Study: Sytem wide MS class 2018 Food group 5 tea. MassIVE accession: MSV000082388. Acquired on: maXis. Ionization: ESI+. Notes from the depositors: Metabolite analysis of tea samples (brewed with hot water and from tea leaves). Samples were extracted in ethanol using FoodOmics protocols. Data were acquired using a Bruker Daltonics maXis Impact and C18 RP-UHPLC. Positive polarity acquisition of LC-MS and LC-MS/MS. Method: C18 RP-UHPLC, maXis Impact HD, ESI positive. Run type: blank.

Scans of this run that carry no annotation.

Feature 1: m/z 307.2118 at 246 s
* 121.014 -> 167
* 123.009 -> 38
* 137.009 -> 393
* 139.020 -> 61
* 153.003 -> 359
* 154.001 -> 43
* 155.019 -> 456
* 156.018 -> 56
* 157.001 -> 62
* 171.014 -> 999
* 172.015 -> 109
* 172.986 -> 25
* 173.013 -> 105
* 223.118 -> 98
* 239.113 -> 40
* 255.101 -> 24

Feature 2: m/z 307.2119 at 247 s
* 110.072 -> 21
* 121.014 -> 174
* 122.011 -> 22
* 137.008 -> 350
* 138.013 -> 44
* 138.991 -> 33
* 139.024 -> 39
* 153.003 -> 353
* 154.003 -> 41
* 155.018 -> 419
* 156.019 -> 50
* 156.999 -> 70
* 171.013 -> 999
* 172.014 -> 102
* 173.012 -> 78
* 223.116 -> 60
* 239.113 -> 68
* 305.169 -> 21

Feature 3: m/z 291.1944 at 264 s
* 93.037 -> 37
* 118.996 -> 46
* 121.014 -> 172
* 122.994 -> 35
* 137.008 -> 346
* 138.007 -> 55
* 138.990 -> 37
* 139.023 -> 57
* 153.003 -> 375
* 155.019 -> 445
* 156.018 -> 57
* 156.998 -> 135
* 157.023 -> 20
* 171.014 -> 999
* 172.013 -> 158
* 173.013 -> 124
* 189.024 -> 30
* 239.115 -> 20

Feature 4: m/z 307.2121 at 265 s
* 104.981 -> 21
* 121.013 -> 191
* 137.008 -> 365
* 138.008 -> 55
* 138.988 -> 41
* 139.022 -> 48
* 153.002 -> 405
* 154.004 -> 45
* 155.018 -> 410
* 156.016 -> 32
* 156.997 -> 51
* 157.017 -> 24
* 171.014 -> 999
* 172.014 -> 105
* 173.010 -> 84
* 189.021 -> 21
* 223.118 -> 91
* 239.113 -> 48

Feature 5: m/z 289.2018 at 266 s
* 118.998 -> 27
* 121.013 -> 178
* 122.014 -> 24
* 122.992 -> 47
* 132.963 -> 24
* 137.009 -> 328
* 138.009 -> 44
* 139.003 -> 43
* 139.025 -> 62
* 153.004 -> 382
* 154.002 -> 36
* 155.019 -> 420
* 156.021 -> 69
* 156.998 -> 113
* 168.986 -> 24
* 171.014 -> 999
* 172.014 -> 111
* 172.997 -> 57
* 173.010 -> 67
* 175.006 -> 24
* 186.995 -> 25

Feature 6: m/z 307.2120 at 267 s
* 118.998 -> 25
* 121.012 -> 179
* 122.014 -> 22
* 137.008 -> 254
* 138.010 -> 33
* 138.989 -> 25
* 139.005 -> 30
* 139.023 -> 51
* 153.004 -> 376
* 154.005 -> 49
* 155.019 -> 398
* 156.020 -> 47
* 156.999 -> 64
* 171.014 -> 999
* 172.013 -> 113
* 173.011 -> 56
* 223.118 -> 62
* 239.113 -> 40

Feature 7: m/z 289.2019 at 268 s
* 118.998 -> 35
* 121.014 -> 129
* 122.011 -> 27
* 122.990 -> 35
* 137.009 -> 358
* 138.008 -> 38
* 138.988 -> 33
* 139.010 -> 23
* 139.025 -> 37
* 153.004 -> 409
* 154.004 -> 47
* 155.019 -> 448
* 156.017 -> 56
* 156.999 -> 178
* 157.998 -> 22
* 171.014 -> 999
* 172.014 -> 134
* 173.013 -> 97
* 175.007 -> 25
* 189.023 -> 53

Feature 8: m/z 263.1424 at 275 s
* 107.000 -> 164
* 114.997 -> 140
* 116.005 -> 884
* 118.948 -> 106
* 124.002 -> 999
* 125.010 -> 623
* 132.000 -> 151
* 132.963 -> 113
* 133.008 -> 705
* 134.007 -> 145
* 134.978 -> 189
* 136.958 -> 102
* 149.043 -> 106
* 150.974 -> 162
* 152.988 -> 193
* 155.019 -> 104
* 158.052 -> 540
* 167.059 -> 119
* 168.982 -> 192
* 186.996 -> 225
* 200.097 -> 277
* 255.091 -> 193

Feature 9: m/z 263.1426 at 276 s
* 106.999 -> 200
* 114.998 -> 113
* 116.005 -> 900
* 118.948 -> 118
* 122.995 -> 99
* 124.003 -> 999
* 125.010 -> 530
* 132.000 -> 129
* 133.008 -> 554
* 134.005 -> 158
* 134.978 -> 131
* 150.973 -> 128
* 152.992 -> 131
* 154.968 -> 109
* 155.021 -> 101
* 158.053 -> 391
* 167.055 -> 203
* 168.986 -> 147
* 171.007 -> 112
* 186.995 -> 202
* 200.099 -> 176
* 255.097 -> 107

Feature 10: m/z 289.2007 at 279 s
* 118.997 -> 36
* 121.014 -> 175
* 122.013 -> 24
* 122.993 -> 20
* 137.008 -> 295
* 138.007 -> 34
* 138.988 -> 56
* 139.006 -> 27
* 139.024 -> 66
* 153.003 -> 422
* 154.004 -> 41
* 155.019 -> 468
* 156.018 -> 47
* 156.998 -> 107
* 171.014 -> 999
* 172.015 -> 142
* 173.011 -> 81
* 189.025 -> 26

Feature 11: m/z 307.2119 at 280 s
* 118.998 -> 21
* 121.013 -> 151
* 137.008 -> 330
* 138.009 -> 33
* 139.006 -> 32
* 139.024 -> 66
* 153.003 -> 406
* 154.004 -> 33
* 155.019 -> 438
* 156.020 -> 46
* 156.998 -> 68
* 157.017 -> 39
* 171.014 -> 999
* 172.014 -> 134
* 173.011 -> 86
* 189.025 -> 29
* 223.118 -> 77
* 239.113 -> 53
* 307.209 -> 21

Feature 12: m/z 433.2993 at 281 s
* 164.986 -> 151
* 179.002 -> 257
* 180.980 -> 134
* 182.994 -> 143
* 194.994 -> 281
* 196.977 -> 87
* 197.011 -> 999
* 198.009 -> 79
* 198.993 -> 249
* 210.991 -> 180
* 213.005 -> 683
* 214.004 -> 101
* 214.987 -> 551
* 217.004 -> 87
* 229.002 -> 759
* 230.005 -> 123
* 231.020 -> 151
* 232.996 -> 307
* 247.011 -> 500
* 267.090 -> 158
* 281.102 -> 110
* 433.298 -> 244

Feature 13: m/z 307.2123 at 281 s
* 121.013 -> 157
* 122.014 -> 26
* 137.008 -> 321
* 138.008 -> 34
* 138.988 -> 25
* 139.023 -> 51
* 153.003 -> 366
* 154.003 -> 39
* 155.019 -> 403
* 156.020 -> 39
* 156.999 -> 70
* 171.014 -> 999
* 172.014 -> 115
* 173.012 -> 68
* 223.118 -> 65
* 239.111 -> 45

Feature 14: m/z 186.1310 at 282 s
* 59.032 -> 51
* 61.012 -> 999
* 62.014 -> 47
* 75.029 -> 150
* 79.020 -> 137
* 91.057 -> 50
* 93.036 -> 114
* 99.062 -> 134
* 105.038 -> 46
* 115.057 -> 55
* 127.098 -> 48
* 135.084 -> 73
* 163.112 -> 108

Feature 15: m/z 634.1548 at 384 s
* 293.210 -> 125
* 319.219 -> 104
* 321.238 -> 300
* 322.245 -> 53
* 333.203 -> 226
* 334.210 -> 113
* 335.220 -> 999
* 336.222 -> 260
* 337.232 -> 205
* 356.072 -> 61
* 357.068 -> 66
* 358.072 -> 77
* 361.031 -> 64
* 383.264 -> 51
* 634.150 -> 254

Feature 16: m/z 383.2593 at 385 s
* 381.238 -> 173
* 383.259 -> 999

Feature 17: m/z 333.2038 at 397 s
* 171.014 -> 55
* 207.031 -> 77
* 223.064 -> 332
* 224.062 -> 75
* 225.044 -> 999
* 226.042 -> 229
* 227.039 -> 129
* 281.051 -> 51
* 299.061 -> 271
* 300.064 -> 117
* 333.205 -> 542

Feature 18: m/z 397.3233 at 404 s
* 311.207 -> 43
* 321.322 -> 44
* 379.315 -> 999
* 380.317 -> 200
* 381.317 -> 57
* 397.324 -> 132

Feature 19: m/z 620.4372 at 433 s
* 133.087 -> 57
* 233.190 -> 54
* 277.215 -> 55
* 287.949 -> 49
* 319.225 -> 256
* 320.229 -> 83
* 321.240 -> 933
* 322.244 -> 185
* 323.248 -> 54
* 331.954 -> 66
* 351.962 -> 74
* 393.971 -> 165
* 413.977 -> 101
* 415.973 -> 133
* 455.987 -> 166
* 457.985 -> 62
* 475.993 -> 187
* 477.987 -> 381
* 478.989 -> 49
* 540.006 -> 999
* 541.005 -> 106
* 558.015 -> 308

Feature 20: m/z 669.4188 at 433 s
* 153.003 -> 31
* 171.012 -> 103
* 321.242 -> 112
* 322.248 -> 42
* 323.256 -> 34
* 367.270 -> 39
* 368.270 -> 47
* 381.242 -> 34
* 383.263 -> 46
* 391.306 -> 52
* 613.306 -> 24
* 643.576 -> 30
* 669.420 -> 999

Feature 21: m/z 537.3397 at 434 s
* 221.152 -> 63
* 223.063 -> 61
* 242.139 -> 71
* 307.269 -> 48
* 359.280 -> 83
* 359.783 -> 126
* 368.287 -> 119
* 368.787 -> 78
* 387.261 -> 54
* 537.339 -> 999

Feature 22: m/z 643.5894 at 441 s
* 121.012 -> 150
* 137.009 -> 304
* 139.022 -> 64
* 153.002 -> 393
* 154.002 -> 60
* 155.019 -> 359
* 171.014 -> 999
* 172.012 -> 77
* 173.012 -> 104
* 221.148 -> 70
* 321.245 -> 56
* 322.240 -> 69
* 330.249 -> 62
* 335.220 -> 60
* 349.272 -> 58
* 368.287 -> 78
* 391.306 -> 617
* 392.304 -> 186
* 393.312 -> 112
* 407.301 -> 69
* 641.328 -> 137
* 643.589 -> 333

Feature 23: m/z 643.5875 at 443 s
* 121.014 -> 157
* 137.009 -> 330
* 138.005 -> 69
* 153.004 -> 284
* 154.001 -> 68
* 155.018 -> 267
* 156.019 -> 64
* 157.016 -> 64
* 171.014 -> 999
* 172.014 -> 169
* 173.012 -> 65
* 189.024 -> 65
* 319.220 -> 64
* 321.242 -> 71
* 335.224 -> 61
* 359.280 -> 61
* 368.283 -> 85
* 391.306 -> 793
* 392.308 -> 296
* 407.301 -> 73
* 641.331 -> 597
* 643.588 -> 482

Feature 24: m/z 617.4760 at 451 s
* 204.975 -> 21
* 217.123 -> 44
* 290.927 -> 31
* 319.225 -> 999
* 320.227 -> 159
* 321.241 -> 834
* 322.245 -> 148
* 331.955 -> 56
* 393.969 -> 124
* 395.967 -> 23
* 413.974 -> 72
* 415.971 -> 57
* 455.988 -> 99
* 457.985 -> 29
* 475.993 -> 99
* 477.987 -> 175
* 540.007 -> 438
* 558.016 -> 135
* 602.023 -> 22

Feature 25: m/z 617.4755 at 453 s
* 161.058 -> 21
* 217.122 -> 43
* 245.938 -> 24
* 287.948 -> 37
* 319.224 -> 999
* 320.228 -> 195
* 321.240 -> 886
* 322.244 -> 102
* 323.251 -> 22
* 329.960 -> 29
* 331.955 -> 43
* 351.960 -> 54
* 393.968 -> 68
* 413.978 -> 59
* 415.973 -> 70
* 455.986 -> 66
* 457.984 -> 25
* 475.994 -> 100
* 477.992 -> 187
* 540.005 -> 465
* 558.014 -> 158
* 614.393 -> 21

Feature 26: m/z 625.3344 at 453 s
* 331.954 -> 21
* 393.971 -> 31
* 455.986 -> 29
* 475.996 -> 25
* 477.988 -> 59
* 540.007 -> 143
* 541.007 -> 23
* 558.015 -> 54
* 622.029 -> 999
* 623.032 -> 279
* 623.318 -> 40
* 625.335 -> 37

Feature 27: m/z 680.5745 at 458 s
* 139.040 -> 65
* 319.226 -> 182
* 320.228 -> 117
* 321.239 -> 341
* 322.249 -> 115
* 337.235 -> 120
* 350.278 -> 85
* 350.774 -> 67
* 351.277 -> 77
* 353.286 -> 194
* 359.283 -> 835
* 359.785 -> 450
* 360.286 -> 202
* 367.266 -> 309
* 368.286 -> 999
* 368.790 -> 534
* 369.289 -> 250
* 381.243 -> 920
* 382.251 -> 139
* 383.257 -> 347
* 384.264 -> 77
* 515.926 -> 88

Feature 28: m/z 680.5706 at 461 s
* 171.012 -> 64
* 212.145 -> 73
* 221.150 -> 181
* 319.226 -> 136
* 321.240 -> 254
* 337.240 -> 67
* 350.277 -> 148
* 350.777 -> 101
* 353.284 -> 251
* 359.282 -> 670
* 359.784 -> 346
* 360.282 -> 144
* 367.263 -> 180
* 368.286 -> 999
* 368.787 -> 400
* 369.289 -> 203
* 381.245 -> 250
* 382.246 -> 69
* 383.257 -> 117
* 384.258 -> 56
* 391.309 -> 72
* 515.921 -> 104

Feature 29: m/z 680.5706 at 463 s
* 212.145 -> 95
* 221.147 -> 70
* 319.223 -> 159
* 321.239 -> 76
* 335.215 -> 96
* 337.236 -> 94
* 350.275 -> 213
* 350.782 -> 79
* 353.286 -> 266
* 359.282 -> 780
* 359.785 -> 301
* 360.284 -> 159
* 367.265 -> 345
* 368.287 -> 999
* 368.788 -> 536
* 369.291 -> 138
* 369.793 -> 115
* 381.246 -> 135
* 382.244 -> 68
* 383.258 -> 78
* 515.429 -> 66
* 515.922 -> 84

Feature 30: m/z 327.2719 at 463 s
* 61.013 -> 73
* 75.025 -> 78
* 77.006 -> 858
* 81.071 -> 89
* 95.016 -> 999
* 95.084 -> 106
* 109.033 -> 127
* 113.025 -> 240
* 115.058 -> 88
* 117.039 -> 67
* 118.036 -> 58
* 121.031 -> 95
* 131.053 -> 60
* 137.007 -> 70
* 147.081 -> 60
* 153.002 -> 83
* 153.110 -> 86
* 155.019 -> 167
* 171.014 -> 306
* 211.149 -> 64
* 309.257 -> 168
* 327.273 -> 435

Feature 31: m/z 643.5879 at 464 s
* 121.014 -> 144
* 137.009 -> 266
* 138.009 -> 41
* 139.024 -> 53
* 153.003 -> 315
* 154.004 -> 39
* 155.019 -> 341
* 156.019 -> 31
* 171.014 -> 999
* 172.017 -> 95
* 173.013 -> 39
* 321.243 -> 44
* 359.279 -> 37
* 368.287 -> 57
* 391.305 -> 644
* 392.309 -> 149
* 393.303 -> 61
* 407.301 -> 52
* 640.561 -> 37
* 641.329 -> 56
* 641.566 -> 34
* 643.586 -> 324

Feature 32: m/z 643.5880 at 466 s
* 121.014 -> 118
* 137.008 -> 242
* 153.003 -> 300
* 155.019 -> 281
* 156.021 -> 41
* 156.998 -> 60
* 171.014 -> 999
* 172.015 -> 130
* 173.010 -> 96
* 313.753 -> 34
* 321.247 -> 45
* 322.254 -> 86
* 359.280 -> 49
* 391.306 -> 600
* 392.309 -> 224
* 393.311 -> 98
* 394.304 -> 38
* 407.300 -> 71
* 613.337 -> 41
* 640.555 -> 50
* 641.332 -> 121
* 643.588 -> 414

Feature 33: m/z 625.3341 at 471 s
* 171.014 -> 39
* 393.970 -> 32
* 413.976 -> 23
* 415.970 -> 25
* 455.987 -> 25
* 475.992 -> 35
* 477.988 -> 59
* 540.005 -> 128
* 541.008 -> 23
* 558.016 -> 55
* 622.029 -> 999
* 623.032 -> 256
* 623.317 -> 39
* 625.333 -> 97

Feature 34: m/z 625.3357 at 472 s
* 171.014 -> 33
* 351.957 -> 20
* 393.972 -> 37
* 413.977 -> 24
* 415.973 -> 23
* 455.986 -> 28
* 475.992 -> 42
* 477.987 -> 58
* 540.007 -> 139
* 541.008 -> 35
* 558.018 -> 47
* 597.339 -> 27
* 622.028 -> 999
* 623.032 -> 278
* 623.320 -> 46
* 625.335 -> 128

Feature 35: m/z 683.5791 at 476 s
* 171.014 -> 126
* 212.150 -> 72
* 221.149 -> 153
* 233.144 -> 53
* 242.146 -> 114
* 337.236 -> 65
* 350.279 -> 171
* 350.783 -> 84
* 353.285 -> 489
* 354.289 -> 123
* 359.282 -> 691
* 359.784 -> 434
* 360.284 -> 150
* 360.780 -> 86
* 367.263 -> 191
* 368.287 -> 999
* 368.789 -> 554
* 369.288 -> 221
* 391.304 -> 87
* 392.311 -> 64
* 643.585 -> 113
* 644.589 -> 62

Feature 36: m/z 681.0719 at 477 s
* 171.015 -> 51
* 212.143 -> 56
* 221.148 -> 100
* 233.142 -> 52
* 242.147 -> 128
* 337.237 -> 56
* 350.277 -> 212
* 350.779 -> 97
* 353.289 -> 359
* 354.291 -> 60
* 359.282 -> 737
* 359.782 -> 445
* 360.283 -> 196
* 360.786 -> 51
* 367.263 -> 141
* 368.288 -> 999
* 368.789 -> 570
* 369.287 -> 225
* 369.788 -> 62
* 370.283 -> 69
* 391.310 -> 59
* 643.580 -> 51

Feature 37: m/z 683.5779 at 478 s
* 171.014 -> 191
* 210.130 -> 68
* 212.145 -> 80
* 221.150 -> 89
* 242.146 -> 173
* 350.276 -> 148
* 350.780 -> 95
* 353.286 -> 814
* 354.286 -> 168
* 357.266 -> 85
* 359.282 -> 811
* 359.781 -> 463
* 360.284 -> 276
* 367.268 -> 153
* 368.286 -> 999
* 368.788 -> 576
* 369.289 -> 258
* 369.791 -> 76
* 391.305 -> 180
* 515.424 -> 80
* 643.585 -> 115
* 644.598 -> 67

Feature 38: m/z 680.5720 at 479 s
* 171.014 -> 45
* 212.142 -> 43
* 221.151 -> 96
* 242.146 -> 85
* 350.278 -> 211
* 350.774 -> 76
* 351.279 -> 48
* 353.286 -> 382
* 354.285 -> 64
* 359.282 -> 694
* 359.784 -> 289
* 360.282 -> 185
* 360.783 -> 62
* 361.278 -> 39
* 367.264 -> 118
* 368.287 -> 999
* 368.789 -> 486
* 369.289 -> 174
* 369.788 -> 91
* 377.287 -> 41
* 515.422 -> 57
* 515.923 -> 55

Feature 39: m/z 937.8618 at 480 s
* 179.002 -> 37
* 194.992 -> 35
* 197.011 -> 96
* 213.009 -> 82
* 214.987 -> 73
* 229.001 -> 81
* 231.020 -> 42
* 247.011 -> 72
* 367.265 -> 62
* 435.277 -> 85
* 449.291 -> 66
* 934.214 -> 39
* 937.863 -> 999

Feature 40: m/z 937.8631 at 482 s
* 197.012 -> 102
* 198.993 -> 43
* 213.007 -> 159
* 214.982 -> 50
* 216.995 -> 44
* 229.003 -> 125
* 231.014 -> 43
* 247.008 -> 64
* 367.261 -> 49
* 435.280 -> 70
* 436.275 -> 43
* 449.290 -> 91
* 450.298 -> 45
* 935.229 -> 49
* 937.864 -> 999

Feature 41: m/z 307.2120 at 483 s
* 118.999 -> 36
* 121.014 -> 198
* 123.009 -> 21
* 137.009 -> 360
* 138.005 -> 26
* 138.991 -> 34
* 139.024 -> 60
* 153.003 -> 414
* 154.004 -> 39
* 155.019 -> 452
* 156.020 -> 59
* 157.000 -> 51
* 171.014 -> 999
* 172.014 -> 107
* 173.011 -> 89
* 189.025 -> 41
* 223.118 -> 70
* 305.242 -> 27

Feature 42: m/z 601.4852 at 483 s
* 179.001 -> 134
* 180.979 -> 160
* 194.996 -> 242
* 196.974 -> 109
* 197.012 -> 444
* 198.012 -> 158
* 198.993 -> 196
* 210.989 -> 113
* 213.007 -> 507
* 214.984 -> 150
* 229.002 -> 630
* 230.001 -> 123
* 231.006 -> 118
* 232.996 -> 131
* 247.012 -> 233
* 267.088 -> 151
* 281.105 -> 192
* 283.085 -> 129
* 305.246 -> 140
* 598.566 -> 186
* 599.570 -> 109
* 601.487 -> 999

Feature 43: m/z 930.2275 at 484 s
* 224.064 -> 54
* 285.014 -> 62
* 299.065 -> 103
* 300.062 -> 121
* 301.057 -> 70
* 355.068 -> 89
* 356.068 -> 125
* 357.068 -> 176
* 358.067 -> 69
* 359.047 -> 60
* 360.033 -> 90
* 367.255 -> 74
* 371.102 -> 66
* 429.094 -> 53
* 430.096 -> 58
* 930.225 -> 999

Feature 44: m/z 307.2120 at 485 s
* 118.998 -> 22
* 121.013 -> 163
* 123.009 -> 21
* 137.008 -> 314
* 138.010 -> 28
* 139.009 -> 24
* 139.023 -> 56
* 153.004 -> 395
* 154.004 -> 52
* 155.019 -> 380
* 156.019 -> 23
* 156.999 -> 57
* 171.014 -> 999
* 172.013 -> 87
* 173.010 -> 62
* 189.025 -> 44
* 223.120 -> 40
* 239.114 -> 28
* 307.216 -> 20

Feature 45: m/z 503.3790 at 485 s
* 116.008 -> 60
* 158.056 -> 63
* 188.053 -> 77
* 221.096 -> 99
* 230.098 -> 100
* 242.146 -> 70
* 275.193 -> 62
* 284.193 -> 113
* 338.232 -> 321
* 338.735 -> 154
* 339.232 -> 122
* 339.727 -> 72
* 347.237 -> 999
* 347.739 -> 367
* 348.234 -> 265
* 356.244 -> 152
* 356.743 -> 156
* 357.239 -> 55

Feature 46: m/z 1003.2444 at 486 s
* 224.062 -> 89
* 225.046 -> 124
* 239.095 -> 115
* 285.012 -> 179
* 299.060 -> 235
* 300.065 -> 130
* 355.070 -> 413
* 356.069 -> 265
* 357.069 -> 351
* 358.063 -> 97
* 359.029 -> 276
* 360.031 -> 119
* 361.028 -> 114
* 371.103 -> 134
* 372.099 -> 189
* 374.095 -> 144
* 429.089 -> 146
* 430.087 -> 132
* 431.085 -> 92
* 446.127 -> 89
* 447.117 -> 99
* 1003.243 -> 999

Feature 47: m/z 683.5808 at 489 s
* 155.019 -> 68
* 171.013 -> 185
* 212.143 -> 68
* 221.149 -> 109
* 242.147 -> 115
* 350.277 -> 165
* 350.781 -> 86
* 351.280 -> 53
* 353.285 -> 880
* 354.287 -> 239
* 359.282 -> 696
* 359.783 -> 424
* 360.283 -> 157
* 360.786 -> 55
* 368.286 -> 999
* 368.790 -> 440
* 369.289 -> 204
* 369.792 -> 76
* 370.288 -> 64
* 391.306 -> 128
* 643.584 -> 106
* 644.588 -> 72

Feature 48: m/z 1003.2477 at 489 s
* 224.062 -> 61
* 285.016 -> 66
* 299.064 -> 251
* 300.061 -> 66
* 355.070 -> 555
* 356.072 -> 250
* 357.065 -> 252
* 358.064 -> 162
* 359.030 -> 130
* 360.030 -> 154
* 371.102 -> 194
* 372.102 -> 98
* 373.103 -> 102
* 415.039 -> 87
* 429.087 -> 95
* 430.096 -> 158
* 431.087 -> 114
* 432.088 -> 72
* 445.125 -> 105
* 446.126 -> 123
* 1003.244 -> 999

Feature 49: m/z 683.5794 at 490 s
* 153.002 -> 65
* 171.015 -> 154
* 221.150 -> 149
* 233.142 -> 63
* 242.146 -> 107
* 350.279 -> 138
* 350.775 -> 87
* 351.276 -> 69
* 353.284 -> 818
* 354.288 -> 172
* 359.282 -> 788
* 359.784 -> 441
* 360.284 -> 231
* 367.267 -> 65
* 368.286 -> 999
* 368.786 -> 573
* 369.288 -> 178
* 369.786 -> 83
* 370.285 -> 84
* 391.305 -> 197
* 643.591 -> 136
* 644.589 -> 79

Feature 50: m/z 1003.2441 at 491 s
* 223.060 -> 74
* 225.038 -> 92
* 285.011 -> 88
* 299.063 -> 221
* 300.064 -> 70
* 301.058 -> 56
* 355.073 -> 403
* 356.071 -> 284
* 357.068 -> 156
* 358.070 -> 63
* 359.029 -> 165
* 360.029 -> 94
* 361.022 -> 87
* 367.259 -> 70
* 371.102 -> 195
* 372.099 -> 125
* 373.096 -> 166
* 429.088 -> 126
* 430.083 -> 55
* 431.084 -> 148
* 446.121 -> 63
* 1003.239 -> 999

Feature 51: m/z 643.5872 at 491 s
* 121.013 -> 123
* 137.008 -> 266
* 139.004 -> 26
* 139.024 -> 44
* 153.004 -> 350
* 154.003 -> 36
* 155.018 -> 299
* 156.019 -> 62
* 157.005 -> 38
* 171.014 -> 999
* 172.015 -> 122
* 173.012 -> 95
* 189.024 -> 28
* 204.112 -> 28
* 321.246 -> 38
* 391.306 -> 507
* 392.308 -> 170
* 393.300 -> 59
* 407.304 -> 45
* 640.557 -> 28
* 641.560 -> 34
* 643.587 -> 275

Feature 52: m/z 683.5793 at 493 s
* 137.008 -> 49
* 153.004 -> 65
* 171.015 -> 186
* 221.151 -> 79
* 233.140 -> 50
* 242.146 -> 81
* 350.279 -> 150
* 350.778 -> 169
* 353.285 -> 866
* 354.287 -> 278
* 359.281 -> 771
* 359.784 -> 428
* 360.283 -> 175
* 360.780 -> 68
* 368.287 -> 999
* 368.789 -> 433
* 369.287 -> 193
* 370.282 -> 60
* 377.796 -> 49
* 391.308 -> 225
* 392.308 -> 61
* 643.586 -> 129

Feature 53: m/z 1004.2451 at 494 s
* 223.064 -> 73
* 225.063 -> 59
* 239.093 -> 59
* 285.010 -> 56
* 286.005 -> 57
* 299.060 -> 182
* 301.055 -> 78
* 355.071 -> 255
* 356.069 -> 144
* 357.066 -> 214
* 358.074 -> 91
* 359.033 -> 86
* 361.028 -> 96
* 371.100 -> 106
* 372.099 -> 55
* 373.100 -> 109
* 429.091 -> 73
* 430.082 -> 64
* 447.121 -> 59
* 1004.245 -> 999

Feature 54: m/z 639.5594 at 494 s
* 121.013 -> 96
* 137.008 -> 283
* 139.021 -> 50
* 153.002 -> 421
* 155.019 -> 387
* 171.014 -> 999
* 172.017 -> 63
* 204.109 -> 44
* 207.088 -> 38
* 307.263 -> 160
* 308.266 -> 46
* 309.279 -> 40
* 367.264 -> 71
* 389.283 -> 50
* 391.307 -> 668
* 392.309 -> 97
* 407.301 -> 128
* 408.303 -> 37
* 567.284 -> 46
* 621.554 -> 43
* 637.389 -> 36
* 639.554 -> 330

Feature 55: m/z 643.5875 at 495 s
* 121.014 -> 131
* 137.008 -> 238
* 138.008 -> 35
* 139.024 -> 48
* 153.004 -> 278
* 154.003 -> 32
* 155.019 -> 280
* 156.019 -> 31
* 171.014 -> 999
* 172.014 -> 95
* 173.011 -> 69
* 321.245 -> 26
* 330.254 -> 24
* 373.295 -> 27
* 391.306 -> 576
* 392.309 -> 231
* 393.303 -> 64
* 394.306 -> 24
* 407.300 -> 56
* 640.560 -> 67
* 641.563 -> 34
* 643.587 -> 354

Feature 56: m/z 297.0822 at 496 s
* 73.047 -> 41
* 91.056 -> 61
* 119.086 -> 31
* 207.032 -> 36
* 209.011 -> 32
* 225.042 -> 396
* 226.044 -> 59
* 227.022 -> 36
* 227.045 -> 49
* 229.005 -> 43
* 248.986 -> 51
* 265.018 -> 186
* 267.000 -> 648
* 268.000 -> 203
* 268.993 -> 75
* 269.994 -> 37
* 281.050 -> 237
* 282.051 -> 42
* 283.030 -> 999
* 284.030 -> 267
* 285.029 -> 162
* 286.030 -> 34

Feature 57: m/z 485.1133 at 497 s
* 171.012 -> 68
* 223.067 -> 139
* 224.063 -> 64
* 225.049 -> 147
* 226.044 -> 97
* 227.043 -> 161
* 229.018 -> 36
* 281.050 -> 45
* 288.004 -> 36
* 299.063 -> 137
* 300.063 -> 137
* 301.060 -> 345
* 302.064 -> 63
* 357.057 -> 53
* 485.114 -> 999

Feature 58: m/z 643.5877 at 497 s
* 121.013 -> 132
* 137.008 -> 283
* 139.023 -> 62
* 153.004 -> 372
* 154.005 -> 49
* 155.019 -> 357
* 156.020 -> 52
* 156.998 -> 36
* 171.014 -> 999
* 172.015 -> 167
* 173.011 -> 56
* 189.024 -> 29
* 204.110 -> 28
* 389.295 -> 39
* 391.306 -> 663
* 392.310 -> 212
* 393.304 -> 87
* 407.301 -> 57
* 408.307 -> 27
* 640.559 -> 72
* 641.558 -> 51
* 643.588 -> 293

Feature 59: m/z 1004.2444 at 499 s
* 167.054 -> 68
* 223.064 -> 65
* 299.065 -> 137
* 300.062 -> 105
* 301.063 -> 89
* 355.071 -> 285
* 356.069 -> 168
* 357.067 -> 94
* 358.073 -> 61
* 359.033 -> 104
* 360.032 -> 63
* 361.024 -> 74
* 371.104 -> 159
* 372.105 -> 55
* 373.103 -> 145
* 430.092 -> 101
* 431.090 -> 60
* 432.090 -> 84
* 446.119 -> 56
* 1004.243 -> 999

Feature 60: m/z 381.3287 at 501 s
* 77.005 -> 12
* 111.037 -> 45
* 113.018 -> 47
* 127.031 -> 18
* 129.048 -> 361
* 130.050 -> 32
* 131.028 -> 62
* 145.043 -> 225
* 146.044 -> 23
* 147.040 -> 9
* 345.275 -> 9
* 347.287 -> 59
* 363.319 -> 137
* 364.323 -> 45
* 365.300 -> 61
* 366.296 -> 18
* 381.330 -> 999

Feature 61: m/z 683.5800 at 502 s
* 121.013 -> 48
* 153.001 -> 57
* 155.019 -> 52
* 171.014 -> 137
* 212.144 -> 74
* 233.140 -> 49
* 242.145 -> 74
* 350.279 -> 171
* 350.780 -> 62
* 351.279 -> 49
* 353.285 -> 999
* 354.288 -> 266
* 359.282 -> 551
* 359.784 -> 381
* 360.284 -> 130
* 360.780 -> 48
* 368.286 -> 817
* 368.787 -> 389
* 369.287 -> 225
* 369.790 -> 82
* 391.307 -> 155
* 643.590 -> 133

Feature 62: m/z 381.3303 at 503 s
* 111.037 -> 67
* 113.016 -> 51
* 127.033 -> 36
* 129.048 -> 448
* 130.050 -> 36
* 131.027 -> 58
* 145.042 -> 250
* 146.043 -> 23
* 147.040 -> 13
* 345.270 -> 14
* 347.288 -> 57
* 348.290 -> 15
* 363.320 -> 152
* 364.323 -> 51
* 365.299 -> 62
* 366.303 -> 15
* 381.331 -> 999

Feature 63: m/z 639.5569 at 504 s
* 121.013 -> 63
* 137.009 -> 207
* 139.023 -> 44
* 153.003 -> 352
* 154.006 -> 24
* 155.020 -> 272
* 156.016 -> 28
* 156.995 -> 29
* 169.038 -> 26
* 171.014 -> 999
* 172.014 -> 73
* 283.265 -> 23
* 307.261 -> 360
* 308.266 -> 54
* 389.292 -> 51
* 390.291 -> 32
* 391.306 -> 471
* 407.302 -> 159
* 408.301 -> 39
* 611.527 -> 76
* 637.397 -> 45
* 639.557 -> 605
